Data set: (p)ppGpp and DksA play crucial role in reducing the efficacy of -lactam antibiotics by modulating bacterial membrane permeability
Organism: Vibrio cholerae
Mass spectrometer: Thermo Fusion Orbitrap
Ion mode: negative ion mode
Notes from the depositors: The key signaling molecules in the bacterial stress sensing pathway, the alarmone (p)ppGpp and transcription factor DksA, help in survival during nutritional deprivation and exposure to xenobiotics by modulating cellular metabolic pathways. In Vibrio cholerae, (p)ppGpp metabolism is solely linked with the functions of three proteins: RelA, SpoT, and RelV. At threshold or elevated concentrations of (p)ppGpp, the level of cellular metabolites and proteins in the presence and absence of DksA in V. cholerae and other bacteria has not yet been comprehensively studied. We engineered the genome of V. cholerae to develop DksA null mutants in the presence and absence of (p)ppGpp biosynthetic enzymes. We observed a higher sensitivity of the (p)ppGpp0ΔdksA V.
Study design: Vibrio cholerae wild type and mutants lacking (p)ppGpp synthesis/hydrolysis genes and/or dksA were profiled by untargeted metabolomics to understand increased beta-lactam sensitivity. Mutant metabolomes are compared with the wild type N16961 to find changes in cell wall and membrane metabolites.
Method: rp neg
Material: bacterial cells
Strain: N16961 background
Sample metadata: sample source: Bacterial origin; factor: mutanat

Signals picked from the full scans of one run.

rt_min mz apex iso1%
3.24 189.8607 2.8e3 -
3.24 346.0560 2.7e3 -
3.27 125.8730 2.0e4 -
3.27 207.9187 1.4e4 -
3.27 91.0134 1.3e4 -
3.27 189.8706 9.8e3 -
3.27 225.9267 5.7e3 -
3.27 320.8865 4.8e3 -
3.27 163.9135 3.9e3 -
3.30 117.9285 3.6e4 -
3.30 326.9036 1.1e4 -
3.30 394.8910 1.0e4 -
3.30 91.2350 7.0e3 -
3.30 511.8531 5.3e3 -
3.30 365.8494 5.0e3 -
3.30 143.8650 4.8e3 -
3.30 106.9435 4.0e3 -
3.30 257.9190 3.5e3 -
3.30 342.8252 3.2e3 -
3.30 182.9546 3.1e3 -
3.33 128.9594 2.4e4 -
3.33 161.8498 1.1e4 -
3.33 443.8656 8.8e3 -
3.33 125.0355 5.6e3 -
3.33 182.9000 5.6e3 -
3.33 283.9134 5.4e3 -
3.33 411.8813 4.9e3 -
3.33 192.9589 4.3e3 -
3.33 186.9340 3.4e3 -
3.33 414.7897 3.0e3 -
3.33 410.8127 2.5e3 -
3.36 274.1410 1.7e4 -
3.36 201.9061 1.2e4 -
3.36 169.8336 7.9e3 -
3.36 403.8787 5.1e3 -
3.36 324.9427 4.5e3 -
3.36 201.8020 4.5e3 -
3.36 250.9212 3.9e3 -
3.36 165.8439 3.7e3 -
3.38 134.0471 3.2e4 -
3.38 371.9012 2.5e4 -
3.38 375.8781 1.7e4 -
3.38 456.8790 4.3e3 -
3.38 264.9347 3.6e3 -
3.38 620.0539 3.3e3 -
3.38 282.8801 2.9e3 -
3.41 257.0781 2.6e4 -
3.41 335.8912 1.8e4 -
3.41 127.0148 1.7e4 -
3.41 213.0381 1.0e4 -
3.41 213.0042 9.2e3 -
3.41 294.9535 6.5e3 -
3.41 323.9095 6.3e3 -
3.41 76.0119 6.2e3 -
3.41 199.8869 4.3e3 -
3.41 73.0293 4.2e3 -
3.41 257.9191 4.2e3 -
3.41 304.9140 3.9e3 -
3.41 257.9548 3.4e3 -
3.41 389.0792 3.2e3 -
3.44 258.9161 1.5e4 -
3.44 260.9164 1.1e4 -
3.44 384.9356 9.4e3 -
3.44 136.8629 8.8e3 -
3.44 223.8396 7.9e3 -
3.44 163.9287 6.4e3 -
3.44 324.8809 6.3e3 -
3.44 146.9340 5.4e3 -
3.44 365.8890 5.0e3 -
3.44 396.8914 4.8e3 -
3.44 374.9068 3.8e3 -
3.44 184.0615 3.7e3 -
3.44 395.8650 3.6e3 -
3.44 344.1466 3.1e3 -
3.44 402.9954 3.1e3 -
3.44 385.8678 2.9e3 -
3.44 418.9159 2.6e3 -
3.47 259.9339 1.2e4 -
3.47 331.1626 1.1e4 -
3.47 130.9835 9.9e3 -
3.47 325.9013 7.1e3 -
3.47 320.9039 6.5e3 -
3.47 114.9897 6.1e3 -
3.47 159.8937 4.1e3 -
3.47 218.9705 3.4e3 -
3.47 327.8774 3.3e3 -
3.47 304.8697 2.6e3 -
3.47 112.0232 2.5e3 -
3.50 91.0144 1.6e4 -
3.50 173.9261 1.2e4 -
3.50 277.0866 8.5e3 -
3.50 392.8685 7.0e3 -
3.50 479.8692 3.2e3 -
3.50 105.9357 2.6e3 -
3.53 102.0195 2.6e4 -
3.53 91.0115 1.2e4 -
3.53 275.9062 9.7e3 -
3.53 219.8627 7.9e3 -
3.53 421.8838 7.7e3 -
3.53 231.9436 6.4e3 -
3.53 401.9258 5.8e3 -
3.53 213.8732 5.3e3 -
3.53 492.8058 5.0e3 -
3.53 286.9084 4.9e3 -
3.53 190.8883 3.2e3 -
3.53 308.9164 2.5e3 -
3.56 191.9462 3.0e4 -
3.56 345.0802 3.0e4 -
3.56 367.0622 2.1e4 -
3.56 418.0596 9.8e3 -
3.56 170.0458 7.0e3 -
3.56 367.9067 5.4e3 -
3.56 370.8864 5.3e3 -
3.56 437.8486 4.9e3 -
3.56 361.8724 4.6e3 -
3.56 127.0033 3.9e3 -
3.56 463.8963 3.4e3 -
3.56 475.8376 3.3e3 -
3.59 652.0819 8.5e3 -
3.59 166.9243 6.8e3 -
3.59 446.9061 5.3e3 -
3.59 155.0712 3.6e3 -
3.59 514.8936 3.6e3 -
3.59 325.9064 2.8e3 -
3.62 117.0192 3.6e4 -
3.62 242.9437 3.3e4 -
3.62 263.0442 2.5e4 -
3.62 689.0881 1.6e4 25
3.62 159.8785 5.8e3 -
3.62 157.8629 4.9e3 -
3.62 220.8453 4.6e3 -
3.62 153.8999 3.7e3 -
3.62 462.8788 3.7e3 -
3.62 199.0976 3.5e3 -
3.62 169.0505 2.4e3 -
3.65 267.8481 3.8e4 -
3.65 678.0958 3.7e4 23
3.65 82.9717 3.5e4 -
3.65 316.9481 2.3e4 -
3.65 458.2371 1.5e4 -
3.65 333.9384 1.3e4 -
3.65 749.1333 9.4e3 -
3.65 300.1203 7.9e3 -
3.65 253.8269 6.7e3 -
3.65 460.8559 5.8e3 -
3.65 297.9008 5.6e3 -
3.65 211.9180 4.5e3 -
3.65 700.0781 3.9e3 -
3.68 117.9285 3.5e4 -
3.68 298.0699 2.0e4 -
3.68 315.8335 1.4e4 -
3.68 265.9508 1.2e4 -
3.68 238.9317 1.1e4 -
3.68 269.8452 8.3e3 -
3.68 327.9214 7.3e3 -
3.68 178.9489 5.3e3 -
3.68 269.9066 5.2e3 -
3.68 300.9024 4.4e3 -
3.68 141.0192 4.4e3 -
3.68 160.8926 4.3e3 -
3.68 469.9131 4.2e3 -
3.68 291.8837 4.0e3 -
3.68 111.0086 3.4e3 -
3.71 90.9930 1.6e4 -
3.71 310.9312 1.4e4 -
3.71 127.0398 1.3e4 -
3.71 170.8332 1.2e4 -
3.71 378.9187 1.0e4 -
3.71 282.8413 6.5e3 -
3.71 185.8657 6.1e3 -
3.71 208.9366 5.7e3 -
3.71 153.8685 5.4e3 -
3.71 188.8613 3.9e3 -
3.71 219.9516 3.7e3 -
3.71 212.8846 3.1e3 -
3.74 259.8163 3.0e4 -
3.74 164.8360 1.6e4 -
3.74 168.8362 9.6e3 -
3.74 163.0400 7.7e3 -
3.74 376.0667 7.2e3 -
3.74 261.8134 5.2e3 -
3.74 136.8915 4.5e3 -
3.74 85.0293 4.3e3 -
3.74 154.9282 3.4e3 -
3.74 228.9049 3.3e3 -
3.77 214.8800 3.6e4 -
3.77 662.2169 3.3e4 -
3.77 551.0825 2.9e4 50
3.77 307.8906 2.3e4 -
3.77 101.0606 1.5e4 -
3.77 317.8305 1.2e4 -
3.77 183.0274 1.1e4 -
3.77 99.0450 1.1e4 -
3.77 191.8551 1.0e4 -
3.77 466.0524 1.0e4 -
3.77 274.1411 8.1e3 -
3.77 172.8301 8.0e3 -
3.77 279.8569 7.1e3 -
3.77 258.8192 6.2e3 -
3.77 197.8522 5.8e3 -
3.77 174.0019 5.7e3 -
3.77 181.9472 5.3e3 -
3.77 201.8893 2.9e3 -
3.77 329.8387 2.3e3 -
3.80 82.9717 3.5e4 -
3.80 357.2510 1.3e4 -
3.80 146.9613 1.2e4 -
3.80 157.0117 1.0e4 -
3.80 546.6086 8.5e3 -
3.80 181.9174 5.2e3 -
3.80 186.8976 4.5e3 -
3.80 158.0458 3.2e3 -
3.80 118.9323 3.1e3 -
3.80 173.1182 2.8e3 -
3.83 121.9439 1.7e4 -
3.83 306.9194 6.8e3 -
3.83 178.0873 5.6e3 -
3.83 179.0349 5.1e3 -
3.83 173.0454 3.3e3 -
3.83 238.9371 2.8e3 -
3.86 313.0923 3.6e4 -
3.86 382.0584 9.1e3 -
3.86 140.0351 3.2e3 -
3.86 155.0712 3.1e3 -
3.89 479.9832 2.3e4 -
3.89 420.0387 1.4e4 -
3.89 217.1194 8.5e3 -
3.95 602.1572 2.8e4 -
3.95 640.1348 2.6e4 -
3.95 608.1237 1.5e4 -
3.95 68.9955 6.7e3 -
3.97 259.0461 3.8e4 -
3.97 412.0424 2.4e4 -
3.97 376.0663 2.3e4 -
3.97 366.0457 1.5e4 -
3.97 342.0400 1.4e4 -
3.97 90.9940 7.3e3 -
3.97 593.1562 7.1e3 -
3.97 351.0683 6.1e3 -
4.00 100.9334 2.7e4 -
4.00 376.0804 1.2e4 -
4.00 328.0453 8.9e3 -
4.00 91.2346 5.2e3 -
4.03 603.6613 3.8e4 -
4.03 325.1155 3.7e4 -
4.03 131.0348 3.1e4 -
4.03 91.0142 1.2e4 -
4.03 878.1758 1.0e4 -
4.03 143.9353 8.9e3 -
4.03 336.0431 4.7e3 -
4.03 125.0242 2.6e3 -
4.06 205.8397 3.9e4 -
4.06 197.8079 3.0e4 -
4.06 267.8481 3.0e4 -
4.06 259.8163 2.8e4 -
4.06 132.8677 2.6e4 -
4.06 233.9308 2.5e4 -
4.06 257.9137 2.1e4 -
4.06 195.8108 1.9e4 -
4.06 164.8360 1.8e4 -
4.06 199.8050 1.5e4 -
4.06 352.8538 1.3e4 -
4.06 307.8907 1.3e4 -
4.06 135.9019 1.2e4 -
4.06 194.9243 1.1e4 -
4.06 209.8338 9.9e3 -
4.06 197.8898 8.9e3 -
4.06 119.9074 8.2e3 -
4.06 161.8497 8.0e3 -
4.06 277.8769 7.9e3 -
4.06 536.1192 7.8e3 -
4.06 226.9093 7.1e3 -
4.06 307.8561 7.1e3 -
4.06 223.8395 6.9e3 -
4.06 187.8735 6.8e3 -
4.06 282.8413 6.2e3 -
4.06 167.8366 5.8e3 -
4.06 157.8628 5.2e3 -
4.06 307.8960 4.9e3 -
4.06 238.1086 4.7e3 -
4.06 492.8057 4.3e3 -
4.06 102.9334 3.9e3 -
4.06 356.8306 3.9e3 -
4.06 160.8438 3.7e3 -
4.06 158.0458 3.4e3 -
4.09 207.8367 2.9e4 -
4.09 146.9233 1.8e4 -
4.09 125.8730 1.6e4 -
4.09 209.9490 1.5e4 -
4.09 197.9024 1.3e4 -
4.09 163.9413 1.2e4 -
4.09 191.8551 8.7e3 -
4.09 127.8701 7.9e3 -
4.09 258.8192 7.0e3 -
4.09 164.9474 6.5e3 -
4.09 142.9960 6.2e3 -
4.09 324.8810 6.0e3 -
4.09 253.8269 5.9e3 -
4.09 163.8468 5.4e3 -
4.09 320.8645 5.4e3 -
4.09 117.9357 3.8e3 -
4.09 309.8564 3.8e3 -
4.12 225.8973 3.7e4 -
4.12 221.8425 3.5e4 -
4.12 252.9164 2.7e4 -
4.12 192.9288 2.4e4 -
4.12 229.8743 2.3e4 -
4.12 604.1630 1.7e4 -
4.12 684.1984 1.4e4 -
4.12 735.3059 8.7e3 -
4.12 275.9188 6.6e3 -
4.12 421.8836 6.3e3 -
4.12 136.8628 6.0e3 -
4.12 259.0227 5.4e3 -
4.12 220.1469 4.8e3 -
4.12 387.1147 4.0e3 -
4.12 365.8493 3.9e3 -
4.12 171.0298 3.8e3 -
4.12 433.8368 3.7e3 -
4.12 163.9287 3.4e3 -
4.12 300.9024 3.4e3 -
4.12 507.8761 3.4e3 -
4.15 117.0192 3.6e4 -
4.15 217.8656 2.6e4 -
4.15 207.9187 1.3e4 -
4.15 288.1567 1.3e4 -
4.15 147.0120 1.1e4 -
4.15 98.0245 1.0e4 -
4.15 231.8714 8.6e3 -
4.15 327.8594 7.9e3 -
4.15 256.8222 7.5e3 -
4.15 208.9363 6.3e3 -
4.15 90.7729 6.1e3 -
4.15 630.1173 5.7e3 -
4.15 411.8814 5.6e3 -
4.15 460.8557 4.7e3 -
4.15 223.9629 4.6e3 -
4.15 177.0404 4.5e3 -
4.15 73.0293 4.4e3 -
4.15 403.8788 4.4e3 -
4.15 463.8962 4.2e3 -
4.15 285.0005 4.1e3 -
4.15 537.9005 3.7e3 -
4.15 246.8644 3.4e3 -
4.18 127.0399 3.5e4 -
4.18 332.1465 1.9e4 -
4.18 335.8911 1.6e4 -
4.18 353.8961 1.4e4 -
4.18 179.9362 1.3e4 -
4.18 245.8949 8.6e3 -
4.18 424.8182 5.3e3 -
4.18 365.8837 5.3e3 -
4.18 297.9008 4.4e3 -
4.18 216.9372 4.3e3 -
4.18 379.9313 3.7e3 -
4.18 91.0544 2.8e3 -
4.18 188.8614 2.7e3 -
4.18 182.9547 2.6e3 -
4.21 303.9137 2.5e4 26
4.21 243.8995 2.1e4 -
4.21 310.9312 2.0e4 -
4.21 134.8647 1.6e4 -
4.21 560.6468 1.3e4 -
4.21 103.9200 8.3e3 -
4.21 231.9436 8.3e3 -
4.21 420.8413 6.2e3 -
4.21 269.8452 6.2e3 -
4.21 520.9103 6.1e3 -
4.21 349.0267 5.2e3 -
4.21 219.8626 5.1e3 -
4.21 196.9439 4.7e3 -
4.21 456.8789 4.5e3 -
4.21 420.2509 4.2e3 -
4.21 240.9029 4.2e3 -
4.21 147.9700 3.9e3 -
4.21 201.8893 3.8e3 -
4.21 281.8538 3.6e3 -
4.21 361.8722 3.4e3 -
4.21 137.8989 3.3e3 -
4.21 323.9004 3.3e3 -
4.21 228.9634 3.0e3 -
4.21 359.8709 2.7e3 -
4.24 354.1057 2.7e4 -
4.24 468.5083 2.1e4 -
4.24 599.6472 1.3e4 -
4.24 615.1120 1.2e4 58
4.24 394.8910 1.0e4 -
4.24 388.8914 5.6e3 -
4.24 171.1026 5.5e3 -
4.24 215.9219 5.4e3 -
4.24 134.9878 5.3e3 -
4.24 229.9373 5.3e3 -
4.24 199.8995 5.0e3 -
4.24 343.8938 5.0e3 -
4.24 242.8876 4.8e3 -
4.24 469.0099 4.8e3 -
4.24 146.0457 4.8e3 -
4.24 390.0825 4.4e3 -
4.24 174.8284 4.2e3 -
4.24 182.8966 4.1e3 -
